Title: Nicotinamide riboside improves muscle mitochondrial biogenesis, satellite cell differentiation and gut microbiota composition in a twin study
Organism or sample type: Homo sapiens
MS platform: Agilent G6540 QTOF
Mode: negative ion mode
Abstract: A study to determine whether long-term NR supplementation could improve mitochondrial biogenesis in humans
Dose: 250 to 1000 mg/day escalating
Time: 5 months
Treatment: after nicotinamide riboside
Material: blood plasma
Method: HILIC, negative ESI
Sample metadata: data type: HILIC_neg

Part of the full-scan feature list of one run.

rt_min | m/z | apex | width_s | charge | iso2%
7.53 | 294.984 | 1.1e3 | 26 | - | -
7.53 | 534.996 | 8.9e2 | 13 | - | -
7.55 | 490.994 | 1.0e3 | 15 | - | -
7.55 | 598.993 | 9.3e2 | 7 | - | -
7.59 | 308.996 | 9.8e2 | 7 | - | -
7.60 | 218.991 | 8.4e2 | 6 | - | -
7.61 | 162.839 | 1.1e3 | 4 | - | -
7.61 | 394.990 | 8.5e2 | 23 | - | -
7.62 | 400.995 | 9.3e2 | 10 | - | -
7.62 | 600.995 | 8.1e2 | 15 | - | -
7.63 | 376.989 | 1.1e3 | 20 | - | -
7.63 | 314.993 | 1.0e3 | 12 | - | -
7.63 | 574.997 | 9.7e2 | 3 | - | -
7.63 | 420.992 | 8.3e2 | 8 | - | -
7.64 | 368.992 | 9.4e2 | 23 | - | -
7.64 | 406.997 | 8.5e2 | 6 | - | -
7.65 | 348.998 | 1.1e3 | 5 | - | -
7.65 | 548.997 | 8.8e2 | 17 | - | -
7.66 | 370.991 | 8.3e2 | 11 | - | -
7.66 | 717.000 | 8.1e2 | 7 | - | -
7.67 | 763.003 | 8.9e2 | 39 | - | -
7.67 | 480.993 | 8.1e2 | 21 | - | -
7.68 | 424.992 | 8.5e2 | 14 | - | -
7.68 | 731.005 | 8.3e2 | 4 | - | -
7.69 | 428.996 | 8.4e2 | 13 | - | -
7.70 | 358.992 | 9.9e2 | 11 | - | -
7.70 | 499.002 | 8.6e2 | 7 | - | -
7.70 | 604.993 | 8.0e2 | 4 | - | -
7.71 | 536.998 | 9.5e2 | 23 | - | -
7.71 | 693.006 | 8.4e2 | 26 | - | -
7.72 | 244.988 | 1.2e3 | 24 | - | -
7.72 | 418.991 | 9.4e2 | 13 | - | -
7.72 | 274.994 | 8.5e2 | 3 | - | -
7.72 | 256.988 | 8.4e2 | 20 | - | -
7.73 | 470.998 | 8.5e2 | 6 | - | -
7.74 | 438.998 | 1.0e3 | 10 | - | -
7.75 | 648.996 | 8.9e2 | 7 | - | -
7.75 | 322.996 | 8.2e2 | 6 | - | -
7.76 | 534.988 | 9.3e2 | 8 | - | -
7.76 | 426.988 | 8.7e2 | 6 | - | -
7.76 | 440.994 | 8.2e2 | 5 | - | -
7.77 | 308.997 | 1.2e3 | 25 | - | -
7.77 | 376.991 | 1.0e3 | 23 | - | -
7.77 | 484.996 | 9.4e2 | 18 | - | -
7.77 | 318.985 | 8.6e2 | 7 | - | -
7.78 | 300.994 | 8.9e2 | 7 | - | -
7.78 | 338.998 | 8.0e2 | 12 | - | -
7.79 | 564.998 | 8.6e2 | 22 | - | -
7.80 | 408.993 | 1.2e3 | 18 | - | -
7.80 | 701.006 | 8.2e2 | 15 | - | -
7.81 | 358.996 | 1.1e3 | 10 | - | -
7.81 | 412.993 | 8.5e2 | 9 | - | -
7.81 | 546.999 | 8.5e2 | 23 | - | -
7.81 | 679.003 | 8.3e2 | 20 | - | -
7.81 | 612.998 | 8.2e2 | 14 | - | -
7.82 | 695.003 | 9.7e2 | 21 | - | -
7.82 | 404.994 | 9.6e2 | 6 | - | -
7.82 | 482.993 | 9.3e2 | 26 | - | -
7.82 | 420.995 | 8.8e2 | 25 | - | -
7.82 | 651.006 | 8.4e2 | 16 | - | -
7.82 | 513.001 | 8.3e2 | 7 | - | -
7.83 | 391.000 | 1.3e3 | 4 | - | -
7.83 | 529.006 | 8.3e2 | 2 | - | -
7.86 | 488.992 | 9.3e2 | 16 | - | -
7.86 | 406.993 | 9.2e2 | 13 | - | -
7.86 | 554.996 | 8.1e2 | 7 | - | -
7.87 | 511.000 | 1.1e3 | 15 | - | -
7.87 | 458.994 | 1.0e3 | 21 | - | -
7.87 | 605.000 | 8.1e2 | 46 | - | -
7.88 | 380.998 | 9.0e2 | 6 | - | -
7.88 | 803.008 | 8.5e2 | 7 | - | -
7.88 | 469.000 | 8.1e2 | 9 | - | -
7.89 | 350.989 | 1.1e3 | 5 | - | -
7.89 | 466.997 | 9.7e2 | 53 | - | -
7.89 | 440.998 | 9.1e2 | 21 | - | -
7.89 | 522.997 | 8.7e2 | 54 | - | -
7.91 | 336.859 | 1.2e3 | 5 | - | -
7.91 | 505.003 | 8.4e2 | 6 | - | -
7.91 | 769.006 | 8.2e2 | 11 | - | -
7.92 | 456.808 | 1.0e3 | 3 | - | -
7.93 | 314.990 | 1.0e3 | 13 | - | -
7.93 | 398.999 | 8.8e2 | 15 | - | -
7.93 | 564.997 | 8.2e2 | 45 | - | -
7.94 | 346.994 | 8.2e2 | 21 | - | -
7.95 | 450.995 | 9.4e2 | 13 | - | -
7.96 | 545.000 | 9.8e2 | 20 | - | -
7.96 | 472.995 | 8.5e2 | 13 | - | -
7.96 | 601.001 | 8.5e2 | 4 | - | -
7.97 | 244.988 | 9.9e2 | 11 | - | -
7.97 | 268.989 | 9.4e2 | 26 | - | -
7.97 | 342.985 | 9.0e2 | 5 | - | -
7.97 | 746.999 | 8.8e2 | 6 | - | -
7.97 | 416.998 | 8.7e2 | 14 | - | -
7.98 | 490.996 | 9.1e2 | 23 | - | -
7.98 | 708.998 | 8.8e2 | 6 | - | -
7.99 | 326.992 | 1.1e3 | 57 | - | -
7.99 | 458.989 | 9.4e2 | 7 | - | -
7.99 | 456.992 | 9.3e2 | 14 | - | -
7.99 | 585.003 | 8.2e2 | 6 | - | -
8.01 | 356.994 | 9.5e2 | 11 | - | -
